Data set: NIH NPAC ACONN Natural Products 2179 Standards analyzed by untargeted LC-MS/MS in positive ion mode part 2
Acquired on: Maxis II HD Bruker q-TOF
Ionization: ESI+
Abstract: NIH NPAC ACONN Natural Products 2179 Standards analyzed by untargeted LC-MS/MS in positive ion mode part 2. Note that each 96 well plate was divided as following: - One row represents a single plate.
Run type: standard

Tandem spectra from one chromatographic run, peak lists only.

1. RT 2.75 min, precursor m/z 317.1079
(79.020 100)
(84.959 58)
(131.085 31)
(133.098 31)
(134.980 65)
(141.023 40)
(143.085 25)
(145.100 38)
(152.990 38)
(158.028 29)
(159.038 24)
(170.068 34)
(180.987 40)
(183.037 31)
(185.009 26)
(187.032 33)
(192.064 36)
(211.026 29)
(229.042 28)
(279.132 63)
(305.115 36)
(307.055 29)

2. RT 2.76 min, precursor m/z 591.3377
(70.062 4)
(113.071 3)
(174.093 5)
(187.152 7)
(188.154 3)
(213.129 3)
(230.153 7)
(270.169 3)
(272.203 3)
(282.184 3)
(284.201 6)
(314.210 4)
(327.208 7)
(327.238 5)
(328.191 12)
(329.197 8)
(343.251 4)
(360.214 4)
(387.235 4)
(515.291 3)
(529.275 4)
(591.344 100)

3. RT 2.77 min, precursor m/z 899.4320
(105.066 7)
(133.066 4)
(175.152 6)
(185.135 5)
(187.078 7)
(187.152 22)
(195.063 7)
(217.176 4)
(219.005 4)
(227.143 9)
(245.144 5)
(271.135 5)
(277.124 4)
(289.143 6)
(349.146 4)
(407.144 6)
(443.197 7)
(461.217 100)
(462.220 23)
(490.942 4)
(709.213 4)

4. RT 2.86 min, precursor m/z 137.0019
(77.989 15)
(86.003 36)
(86.991 54)
(87.926 6)
(95.009 85)
(95.999 100)
(99.006 6)
(104.013 30)
(106.998 5)
(116.006 13)
(118.993 7)
(125.012 6)

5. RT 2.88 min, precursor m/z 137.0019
(76.997 10)
(77.988 44)
(78.994 5)
(80.016 9)
(86.003 38)
(86.993 100)
(87.999 6)
(94.930 5)
(95.009 96)
(95.057 5)
(95.999 78)
(99.009 12)
(100.982 6)
(103.997 14)
(104.014 49)
(105.004 5)
(107.006 11)
(108.015 5)
(108.996 9)
(109.990 9)
(116.006 14)
(120.962 9)

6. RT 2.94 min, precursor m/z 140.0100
(78.995 27)
(79.984 13)
(80.992 13)
(88.989 19)
(90.984 10)
(95.998 34)
(97.008 65)
(99.003 100)
(104.958 11)
(108.996 11)
(110.982 15)
(120.020 15)
(124.965 49)
(125.972 29)
(137.949 8)

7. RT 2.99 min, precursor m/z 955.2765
(86.032 5)
(107.050 14)
(161.066 4)
(162.030 9)
(162.055 4)
(179.033 9)
(187.058 6)
(227.055 16)
(255.068 6)
(273.070 9)
(275.084 5)
(325.021 5)
(369.104 4)
(400.217 3)
(445.162 4)
(472.131 21)
(489.137 31)
(490.137 7)
(583.179 37)
(584.177 12)
(645.182 13)
(955.284 100)

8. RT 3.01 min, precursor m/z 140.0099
(78.999 25)
(88.989 16)
(97.008 50)
(99.004 100)
(106.951 9)
(110.008 16)
(110.979 13)
(119.015 13)
(125.000 42)
(125.962 9)

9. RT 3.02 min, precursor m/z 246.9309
(79.020 6)
(90.903 17)
(91.969 6)
(99.004 11)
(108.914 25)
(109.978 10)
(125.002 24)
(125.974 5)
(126.926 11)
(140.997 18)
(143.010 20)
(143.984 22)
(153.895 34)
(154.887 7)
(159.007 100)
(168.918 41)
(168.991 33)
(171.906 80)
(186.928 75)
(187.001 56)
(189.913 18)
(204.940 12)

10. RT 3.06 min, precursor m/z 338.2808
(74.060 3)
(116.072 3)
(123.091 3)
(125.109 5)
(137.973 2)
(142.086 11)
(154.136 5)
(157.099 2)
(166.134 7)
(215.980 3)
(226.155 40)
(227.063 2)
(227.161 3)
(259.974 2)
(338.282 100)

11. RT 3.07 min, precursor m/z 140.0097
(76.963 27)
(78.995 18)
(87.998 4)
(92.982 13)
(97.006 96)
(99.003 100)
(106.007 15)
(106.953 8)
(108.975 11)
(116.972 13)
(117.019 18)
(122.985 12)
(124.966 30)
(125.967 28)
(126.980 20)
(127.990 9)

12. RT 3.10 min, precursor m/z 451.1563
(140.995 7)
(143.013 20)
(159.007 51)
(355.133 8)
(373.096 4)
(373.144 100)
(374.146 15)
(451.157 4)

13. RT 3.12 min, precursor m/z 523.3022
(134.979 14)
(152.990 14)
(171.002 8)
(261.117 6)
(271.102 5)
(273.145 42)
(274.151 6)
(289.112 22)
(291.157 26)
(292.159 5)
(307.122 22)
(308.128 6)
(325.133 100)
(326.139 11)
(343.143 13)
(367.126 33)
(385.136 73)
(386.139 15)
(403.147 62)
(404.144 6)
(445.139 34)
(463.147 11)

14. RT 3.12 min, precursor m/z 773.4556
(273.147 100)
(274.154 17)
(275.152 4)
(291.158 46)
(292.163 7)
(524.303 5)

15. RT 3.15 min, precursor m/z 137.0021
(76.998 10)
(77.957 7)
(77.988 49)
(78.095 5)
(86.003 44)
(86.993 77)
(87.928 6)
(87.992 14)
(95.009 100)
(95.998 91)
(97.005 5)
(102.949 4)
(104.014 47)
(105.007 8)
(106.013 5)
(109.985 5)
(118.947 7)
(120.964 5)
(125.011 21)
(126.000 5)

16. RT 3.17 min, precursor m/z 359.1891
(79.020 100)
(93.071 12)
(105.067 17)
(129.063 19)
(129.951 18)
(131.081 15)
(143.087 17)
(145.064 14)
(157.105 21)
(170.112 14)
(185.132 55)
(210.075 12)
(213.131 29)
(231.135 13)
(245.153 24)
(255.039 14)
(258.051 34)
(263.166 21)
(297.084 13)
(301.072 22)
(304.127 13)
(329.067 20)

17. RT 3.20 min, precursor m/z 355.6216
(79.020 100)
(119.086 10)
(134.979 9)
(152.990 12)
(175.147 48)
(190.173 36)
(270.026 18)
(271.039 12)
(285.030 8)
(292.044 10)
(295.135 9)
(296.043 8)
(304.048 12)
(308.050 28)
(310.061 10)
(321.052 15)
(322.058 13)
(336.072 8)
(338.055 13)
(339.067 13)

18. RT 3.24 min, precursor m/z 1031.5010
(189.164 7)
(191.179 9)
(216.065 5)
(262.071 16)
(290.066 7)
(308.076 12)
(406.240 21)
(407.239 4)
(424.251 5)
(452.244 37)
(453.248 10)
(480.241 12)
(498.250 41)
(499.254 11)
(516.261 100)
(517.265 28)
(518.269 4)

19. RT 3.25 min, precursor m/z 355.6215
(79.020 100)
(80.021 13)
(147.117 12)
(153.030 15)
(163.043 20)
(175.151 25)
(190.169 14)
(205.081 12)
(221.074 14)
(222.029 16)
(234.994 15)
(249.088 16)
(265.119 13)
(271.035 18)
(272.044 29)
(284.047 29)
(308.046 15)
(313.026 17)
(321.048 38)
(330.039 13)
(338.051 31)
(339.058 12)

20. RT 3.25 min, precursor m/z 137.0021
(77.001 8)
(77.987 30)
(78.012 6)
(78.994 5)
(86.003 46)
(86.993 89)
(87.924 10)
(87.997 16)
(88.996 5)
(94.953 6)
(95.009 98)
(95.999 96)
(97.003 8)
(102.945 6)
(104.014 100)
(116.004 35)
(122.996 5)

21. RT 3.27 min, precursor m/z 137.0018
(76.994 12)
(77.987 51)
(85.970 5)
(86.002 45)
(86.993 64)
(87.933 4)
(87.998 6)
(95.009 100)
(95.998 75)
(97.006 8)
(104.013 52)
(116.006 9)

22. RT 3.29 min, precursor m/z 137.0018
(77.987 24)
(79.002 5)
(86.003 31)
(86.992 46)
(87.929 5)
(87.994 5)
(95.009 94)
(95.869 4)
(95.999 100)
(97.007 15)
(104.015 45)
(116.005 14)
(120.045 4)
(125.012 14)

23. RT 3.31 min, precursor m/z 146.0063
(74.973 6)
(77.987 13)
(79.016 8)
(86.003 22)
(86.994 16)
(87.996 6)
(88.968 25)
(89.903 6)
(90.949 9)
(95.009 100)
(95.087 5)
(95.998 30)
(99.005 10)
(99.984 6)
(104.015 10)
(108.957 5)
(116.003 5)
(116.908 6)
(118.947 5)
(125.014 8)
(134.919 8)
(136.916 6)

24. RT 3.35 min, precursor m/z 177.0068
(76.997 6)
(77.996 9)
(86.003 22)
(86.998 19)
(88.991 4)
(91.055 8)
(95.009 100)
(95.128 5)
(96.006 38)
(97.001 6)
(104.014 45)
(105.014 12)
(107.002 5)
(108.993 7)
(116.006 17)
(117.004 12)
(125.011 9)
(126.008 11)
(146.009 5)
(147.008 5)

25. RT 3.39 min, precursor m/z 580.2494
(520.233 39)
(521.240 10)
(580.256 100)

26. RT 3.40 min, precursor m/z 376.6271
(79.021 100)
(79.053 15)
(105.049 20)
(105.073 13)
(122.104 14)
(134.978 13)
(153.005 14)
(168.962 18)
(175.145 22)
(200.037 16)
(218.002 14)
(227.103 23)
(255.022 19)
(265.042 17)
(267.087 14)
(271.053 25)
(290.039 13)
(292.052 16)
(295.043 15)
(298.307 16)
(321.053 34)
(360.115 15)

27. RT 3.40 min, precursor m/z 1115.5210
(131.050 5)
(189.163 6)
(191.179 4)
(216.067 9)
(262.073 9)
(290.066 6)
(308.080 12)
(406.238 46)
(407.242 16)
(452.245 46)
(453.254 21)
(480.239 19)
(498.253 100)
(499.245 19)
(500.255 6)
(558.272 38)
(559.274 7)

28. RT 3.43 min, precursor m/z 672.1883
(103.054 8)
(111.044 10)
(131.050 100)
(149.062 17)
(159.045 23)
(177.056 16)
(219.013 12)
(227.024 8)
(233.012 8)
(273.025 8)
(287.062 11)
(381.069 8)
(388.106 9)
(434.122 8)
(462.124 13)
(543.127 8)
(543.161 11)
(543.634 8)
(543.676 12)
(552.140 10)
(618.170 9)
(659.157 7)

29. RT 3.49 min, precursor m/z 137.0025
(77.987 11)
(79.023 7)
(86.003 27)
(86.992 71)
(94.973 5)
(95.009 100)
(95.999 49)
(97.004 4)
(100.980 4)
(102.943 4)
(102.955 5)
(104.013 31)
(113.021 5)
(116.006 18)
(125.007 8)

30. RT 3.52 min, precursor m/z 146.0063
(70.957 34)
(86.003 37)
(86.119 26)
(86.992 85)
(91.054 47)
(95.965 13)
(95.999 66)
(104.013 100)
(108.953 39)
